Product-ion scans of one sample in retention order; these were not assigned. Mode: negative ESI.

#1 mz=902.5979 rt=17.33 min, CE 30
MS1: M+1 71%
MAJOR [over 25%]: 305.2489,329.2489. MINOR [up to 25%]: 168.0440,285.2584,306.2522.

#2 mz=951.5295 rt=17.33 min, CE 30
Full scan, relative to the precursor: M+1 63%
MAJOR [over 25%]: 152.9969,241.0123,281.2488,303.2332,417.2422,579.2948,883.5391. MINOR [up to 25%]: 78.9594,96.9704,223.0017,228.0259,259.0228,259.2429,297.0383,324.7853,750.6564,884.5425.

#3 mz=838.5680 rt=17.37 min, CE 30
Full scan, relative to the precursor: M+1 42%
MAJOR [over 25%]: 241.2179,267.2332,279.2332,303.2335. MINOR [up to 25%]: 80.0097,97.9879,114.9974,207.8475,211.2630,266.2317,287.7112,325.2837,329.2483,331.8259,334.6562,460.3008,529.6440,591.6608,690.6515.

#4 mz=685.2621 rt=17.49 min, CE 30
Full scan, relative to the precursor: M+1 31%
MAJOR [over 25%]: 61.9882. MINOR [up to 25%]: 97.2605.

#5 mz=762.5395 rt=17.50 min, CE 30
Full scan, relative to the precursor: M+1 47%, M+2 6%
MAJOR [over 25%]: 227.2022,241.2177,253.2175,267.2330,279.2331,281.2487,303.2332. MINOR [up to 25%]: 78.9594,140.0131,168.0438,196.0387,224.0701,257.2275,301.2177,478.2938.

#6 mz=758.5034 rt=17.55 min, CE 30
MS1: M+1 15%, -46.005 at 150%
MAJOR [over 25%]: 152.9968,253.2177,281.2488. MINOR [up to 25%]: 78.9594,389.2109,417.2417,435.2524.

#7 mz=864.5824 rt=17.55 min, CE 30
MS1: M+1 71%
MAJOR [over 25%]: 267.2330,329.2489. MINOR [up to 25%]: 168.0441,268.2360,285.2589,492.3094.

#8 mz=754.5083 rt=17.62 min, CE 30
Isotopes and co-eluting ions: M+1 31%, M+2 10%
MAJOR [over 25%]: 78.9595,140.0127,253.2176,303.2332. MINOR [up to 25%]: 59.0137,61.9934,64.9424,85.0845,86.9484,104.9231,152.9968,180.8872,196.0386,214.0489,259.2437,331.7913,350.7566,374.2351,650.7813,650.8751.

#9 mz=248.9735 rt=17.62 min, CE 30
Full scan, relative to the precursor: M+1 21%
MAJOR [over 25%]: 248.9735. MINOR [up to 25%]: 112.9868.

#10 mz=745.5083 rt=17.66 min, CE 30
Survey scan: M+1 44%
MAJOR [over 25%]: 253.2175,281.2488. MINOR [up to 25%]: 78.9594,152.9968.

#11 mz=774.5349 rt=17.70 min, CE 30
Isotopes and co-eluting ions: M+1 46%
MAJOR [over 25%]: 251.2019,253.2175,255.2333. MINOR [up to 25%]: 227.2030,252.2063,279.2331,425.8333,733.5721.

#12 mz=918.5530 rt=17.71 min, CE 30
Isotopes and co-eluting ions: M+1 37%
MAJOR [over 25%]: 112.9867. MINOR [up to 25%]: 696.0175,907.6315.

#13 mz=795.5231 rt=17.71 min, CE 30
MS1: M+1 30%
MAJOR [over 25%]: 281.2488,303.2332. MINOR [up to 25%]: 64.9122,116.9125,117.0010,131.1595,152.9968,214.7677,228.0655,245.9980,255.2324,259.2431,265.8042,329.2486,339.6931,575.0392,616.6407,633.7905.

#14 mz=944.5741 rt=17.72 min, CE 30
MAJOR [over 25%]: 112.9867. MINOR [up to 25%]: 228.0873.

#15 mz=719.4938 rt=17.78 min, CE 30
MAJOR [over 25%]: 152.9968,227.2023,253.2176,255.2333,281.2487. MINOR [up to 25%]: 78.9595,171.0072.

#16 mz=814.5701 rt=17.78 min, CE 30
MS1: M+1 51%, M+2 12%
MAJOR [over 25%]: 253.2175,267.2330,279.2332. MINOR [up to 25%]: 168.0441,293.2489,305.2487,329.2484.

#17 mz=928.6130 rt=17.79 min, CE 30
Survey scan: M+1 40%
MAJOR [over 25%]: 329.2491,331.2647. MINOR [up to 25%]: 78.9594,96.9613,96.9706,152.9968,223.0024,224.0695,241.0125,280.2364,281.2484,282.2517,305.2496,330.2518,332.2673,418.2440,860.5417.

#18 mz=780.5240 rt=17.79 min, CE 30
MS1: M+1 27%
MAJOR [over 25%]: 78.9594,140.0127,253.2168,255.2326,279.2330,322.1894,329.2498,368.2150,545.9455. MINOR [up to 25%]: 63.9208,118.1003,141.9018,160.0859.

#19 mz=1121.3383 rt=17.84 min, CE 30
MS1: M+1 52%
MAJOR [over 25%]: 218.7453,264.3117,280.1700,378.0096,464.2758,534.3726,613.1196,620.8606,675.3500.

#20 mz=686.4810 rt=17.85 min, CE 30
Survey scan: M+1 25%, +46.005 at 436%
MAJOR [over 25%]: 69.0643,253.2173. MINOR [up to 25%]: 104.9026,160.8919,245.0820,251.2017,255.2326,390.9318,522.8759,566.0209.

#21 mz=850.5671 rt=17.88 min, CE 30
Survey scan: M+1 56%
MAJOR [over 25%]: 255.2332,283.2433,327.2334. MINOR [up to 25%]: 78.9594,168.0440,224.0699,229.1965,256.2365,328.2367,480.3100.

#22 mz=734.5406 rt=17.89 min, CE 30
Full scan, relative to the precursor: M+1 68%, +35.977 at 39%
MAJOR [over 25%]: 225.1864,227.2020,253.2177,255.2327,256.2363. MINOR [up to 25%]: 76.9319,78.9593,105.0804,126.9588,140.9866,152.9968,158.9742,268.8080,292.7042,438.2971,589.8652,674.5327,694.4038.

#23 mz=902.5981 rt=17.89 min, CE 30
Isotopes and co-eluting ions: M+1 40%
MAJOR [over 25%]: 96.9706,303.2337,305.2487,307.2647. MINOR [up to 25%]: 63.0366,75.8718,96.9610,152.9968,168.0440,222.9131,227.8029,241.0125,260.2726,283.2425,325.2954,327.2334,329.2485,331.2647,496.1436,553.4281,555.6702,715.6401.

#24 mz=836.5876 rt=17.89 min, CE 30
MAJOR [over 25%]: 303.2330. MINOR [up to 25%]: 78.9593,85.9805,149.8618,152.9964,169.0998,241.0120,259.2422,271.1475,281.2498,283.2551,304.2364,352.4081,411.1148,490.3303,710.3747.

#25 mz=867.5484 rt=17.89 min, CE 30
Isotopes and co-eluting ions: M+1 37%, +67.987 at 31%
MAJOR [over 25%]: 61.9882. MINOR [up to 25%]: 78.9595,241.0117,283.2433,327.2337,340.2025,377.2466,380.1363.

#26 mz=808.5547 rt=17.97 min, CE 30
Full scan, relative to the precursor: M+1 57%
MAJOR [over 25%]: 78.9595,152.9967,257.2275,281.2488,301.2177. MINOR [up to 25%]: 61.9882,70.8871,124.9798,151.8515,205.9370,214.8233,228.7808,300.7175,431.2261,446.3029,464.3135,521.9038,751.9665.

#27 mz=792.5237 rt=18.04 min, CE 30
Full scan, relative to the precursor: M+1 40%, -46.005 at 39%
MAJOR [over 25%]: 78.9594,377.2466. MINOR [up to 25%]: 281.2481,395.2570.

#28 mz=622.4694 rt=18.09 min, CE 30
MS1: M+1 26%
MAJOR [over 25%]: 68.9958,112.9868. MINOR [up to 25%]: 91.0295,91.9249,125.0876,202.1461,257.9082,480.0719.

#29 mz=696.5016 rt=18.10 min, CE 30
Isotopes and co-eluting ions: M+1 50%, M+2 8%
MAJOR [over 25%]: 303.2331. MINOR [up to 25%]: 59.0137,143.0727,152.9968,259.2431,410.2687.

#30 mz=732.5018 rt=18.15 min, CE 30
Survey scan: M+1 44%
MAJOR [over 25%]: 255.2330,283.2430,327.2333,422.2686. MINOR [up to 25%]: 71.9282,78.9594,140.0126,152.9969,175.0597,196.0388,229.1974,253.2176,256.8928,391.2253,404.2577,409.2362.

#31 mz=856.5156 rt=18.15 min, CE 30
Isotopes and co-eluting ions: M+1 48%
MAJOR [over 25%]: 68.8781,281.2487,283.2436,327.2334. MINOR [up to 25%]: 68.8797,112.9868,140.0128,196.0389,229.1965,282.2529,303.2328,478.2944.

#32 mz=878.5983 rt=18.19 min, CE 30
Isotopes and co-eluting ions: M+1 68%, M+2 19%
MAJOR [over 25%]: 281.2487,329.2490. MINOR [up to 25%]: 112.9867,168.0440,224.0701,279.2333,282.2525,285.2594,305.2489,331.2646.

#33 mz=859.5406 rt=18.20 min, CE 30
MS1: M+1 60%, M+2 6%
MAJOR [over 25%]: 152.9968,241.0123,255.2333,279.2334,281.2488,305.2488. MINOR [up to 25%]: 78.9594,96.9706,223.0017,259.0222,297.0385,391.2262,441.2420,553.2772,603.2948,859.5420.

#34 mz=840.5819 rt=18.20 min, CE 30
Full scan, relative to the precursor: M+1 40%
MAJOR [over 25%]: 267.2330,305.2489. MINOR [up to 25%]: 168.0439,224.0695,279.2327,281.2481,293.2486,306.2516,329.2497,331.2639.

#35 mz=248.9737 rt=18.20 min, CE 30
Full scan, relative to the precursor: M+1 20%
MAJOR [over 25%]: 248.9735. MINOR [up to 25%]: 228.9896.

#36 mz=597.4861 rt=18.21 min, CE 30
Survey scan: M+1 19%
MAJOR [over 25%]: 61.9882.

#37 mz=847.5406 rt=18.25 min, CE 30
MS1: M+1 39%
MAJOR [over 25%]: 152.9966,223.0015,241.0122,253.2177,267.2330,281.2488,295.2645. MINOR [up to 25%]: 78.9594,90.9951,217.2234,259.0228,297.0383,354.0586,417.2417,424.0775,473.1104,520.9885,577.7396,579.2961,847.5391.

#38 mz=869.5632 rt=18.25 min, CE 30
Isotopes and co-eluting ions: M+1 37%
MAJOR [over 25%]: 61.9882,241.0124,303.2333,403.2620. MINOR [up to 25%]: 78.9593,96.9704,223.0012,227.8976,259.2430,281.2491,404.2654,565.3161,842.6986,869.5620.

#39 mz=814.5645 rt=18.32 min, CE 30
MAJOR [over 25%]: 241.2178,255.2328,267.2326,279.2329,281.2495,305.2491,307.2642. MINOR [up to 25%]: 80.9959,123.0253,167.1058,249.7422,265.2177,283.2426,291.2328,311.7916,328.6720,462.8423,483.2588,595.5129,626.9592,687.3354,742.4111.

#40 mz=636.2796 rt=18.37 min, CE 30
MAJOR [over 25%]: 311.2958. MINOR [up to 25%]: 312.2994.

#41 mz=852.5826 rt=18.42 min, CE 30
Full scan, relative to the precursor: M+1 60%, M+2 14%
MAJOR [over 25%]: 255.2332,329.2489. MINOR [up to 25%]: 168.0439,224.0697,281.2488,285.2589,303.2332,330.2524,480.3103.

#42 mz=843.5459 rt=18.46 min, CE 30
MAJOR [over 25%]: 112.9867,241.0122,303.2333,377.2468. MINOR [up to 25%]: 61.9882,78.9593,223.0022,244.7591,259.2430,304.2364,539.2960,843.5438.

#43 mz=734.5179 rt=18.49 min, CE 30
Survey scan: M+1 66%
MAJOR [over 25%]: 241.2178,281.2487,282.2520,283.2434,327.2335,406.2737,424.2836. MINOR [up to 25%]: 59.0136,78.9593,141.9737,152.9967,178.1889,189.1830,227.8218,229.1964,242.2210,303.2349,342.9685,369.2169,500.8735,576.0977,734.5096.

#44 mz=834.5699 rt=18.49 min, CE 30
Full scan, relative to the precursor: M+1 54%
MAJOR [over 25%]: 283.2432,327.2333,464.3153. MINOR [up to 25%]: 78.9593,152.9966,168.0438,223.0023,224.0698,229.1963,239.2378,241.0124,255.2331,283.2646,446.3053.

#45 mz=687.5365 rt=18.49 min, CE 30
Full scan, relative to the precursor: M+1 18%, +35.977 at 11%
MAJOR [over 25%]: 78.9594,168.0439.

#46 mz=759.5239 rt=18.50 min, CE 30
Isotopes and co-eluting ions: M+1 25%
MAJOR [over 25%]: 267.2329,281.2487. MINOR [up to 25%]: 78.9594,152.9968,253.2182,295.2649.

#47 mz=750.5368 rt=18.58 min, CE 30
MAJOR [over 25%]: 78.9594,168.0439,227.2022,255.2332,689.5551,690.5578. MINOR [up to 25%]: 80.9638,169.0472,170.0482,452.2796,688.5510.

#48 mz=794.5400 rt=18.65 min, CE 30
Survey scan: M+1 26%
MAJOR [over 25%]: 78.9594,377.2466. MINOR [up to 25%]: 395.2570.

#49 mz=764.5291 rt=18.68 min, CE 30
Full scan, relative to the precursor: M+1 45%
MAJOR [over 25%]: 281.2487,303.2332. MINOR [up to 25%]: 78.9594,140.0128,196.0387,259.2431,304.2366,478.2944.

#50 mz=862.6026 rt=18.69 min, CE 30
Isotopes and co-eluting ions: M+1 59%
MAJOR [over 25%]: 283.2433,327.2333,492.3461. MINOR [up to 25%]: 71.0139,78.9594,89.0251,101.0256,113.0256,229.1965,284.2462,328.2366,403.2623,474.3358,493.3504.

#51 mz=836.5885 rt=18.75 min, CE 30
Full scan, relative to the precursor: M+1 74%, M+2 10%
MAJOR [over 25%]: 78.9594,152.9967,281.2487,283.2433,327.2333,331.2647,466.3309. MINOR [up to 25%]: 59.0137,96.9706,229.1963,282.2521,283.2640,284.2679,285.2709,328.2366,417.2408,435.2538,448.3200.

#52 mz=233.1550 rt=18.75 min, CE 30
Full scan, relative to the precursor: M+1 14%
MAJOR [over 25%]: 233.1550. MINOR [up to 25%]: 83.0506.

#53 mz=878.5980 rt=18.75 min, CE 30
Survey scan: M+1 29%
MAJOR [over 25%]: 255.2333,281.2489. MINOR [up to 25%]: 168.0436,224.0700,257.2277,301.2181,303.2339,307.2646,309.2801,329.2487,355.2645,691.0314.

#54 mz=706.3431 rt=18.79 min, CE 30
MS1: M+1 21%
MAJOR [over 25%]: 78.9594,377.2469,378.2491. MINOR [up to 25%]: 62.0731,96.8529,100.0311,101.0575,103.8812,106.0166,150.9915,173.0797,181.1696,239.0080,433.6987,434.3161,503.1172,574.9592,627.0335.

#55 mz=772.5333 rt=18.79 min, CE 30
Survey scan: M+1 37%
MAJOR [over 25%]: 78.9593,152.9967,283.2435,327.2330,444.2895,462.2997. MINOR [up to 25%]: 59.0136,140.0129,168.0441,196.0386,204.8870,229.1960,258.2242,265.2531,267.2336,269.2486,281.2491,328.2367,381.3780,447.0869,608.7162,739.8781.

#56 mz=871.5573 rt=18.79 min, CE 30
MAJOR [over 25%]: 112.9867. MINOR [up to 25%]: 71.9315,113.9901,348.0667,356.9942,417.0537,463.6503,728.2573,758.9570,782.0652.

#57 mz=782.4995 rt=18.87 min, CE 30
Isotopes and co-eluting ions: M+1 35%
MAJOR [over 25%]: 253.2176,281.2487. MINOR [up to 25%]: 331.2646,551.8964,648.4241.

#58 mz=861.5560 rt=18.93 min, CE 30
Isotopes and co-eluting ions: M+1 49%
MAJOR [over 25%]: 241.0123,281.2488. MINOR [up to 25%]: 78.9594,152.9968,223.0018,259.0227,282.2520,297.0384,417.2417,579.2957,861.5552.

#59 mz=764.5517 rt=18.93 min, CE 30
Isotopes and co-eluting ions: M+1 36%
MAJOR [over 25%]: 241.2177,255.2332,281.2488,303.2332. MINOR [up to 25%]: 78.9595,140.0128,168.0439,196.0386,224.0699,227.2021,256.2368,259.2433,269.2486,329.2490.

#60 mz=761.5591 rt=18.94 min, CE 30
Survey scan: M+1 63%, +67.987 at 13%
MAJOR [over 25%]: 61.9882. MINOR [up to 25%]: 68.8894,251.2018,252.2055.

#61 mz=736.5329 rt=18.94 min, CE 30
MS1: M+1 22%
MAJOR [over 25%]: 303.2332,329.2488. MINOR [up to 25%]: 285.2591,406.2727,424.2836.

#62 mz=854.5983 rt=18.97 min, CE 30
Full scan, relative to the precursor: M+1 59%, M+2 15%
MAJOR [over 25%]: 281.2487,305.2488. MINOR [up to 25%]: 168.0440,224.0699,279.2331,282.2522,306.2522.

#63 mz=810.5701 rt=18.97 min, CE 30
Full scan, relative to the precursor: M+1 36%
MAJOR [over 25%]: 303.2332. MINOR [up to 25%]: 152.9967,168.0440,259.2431,283.2646,304.2364,446.3051,464.3153.

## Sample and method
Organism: Homo sapiens
Mass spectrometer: Thermo Q Exactive Orbitrap
Strain: MiaPaCa-2
Material: pancreatic cancer cells
Extract: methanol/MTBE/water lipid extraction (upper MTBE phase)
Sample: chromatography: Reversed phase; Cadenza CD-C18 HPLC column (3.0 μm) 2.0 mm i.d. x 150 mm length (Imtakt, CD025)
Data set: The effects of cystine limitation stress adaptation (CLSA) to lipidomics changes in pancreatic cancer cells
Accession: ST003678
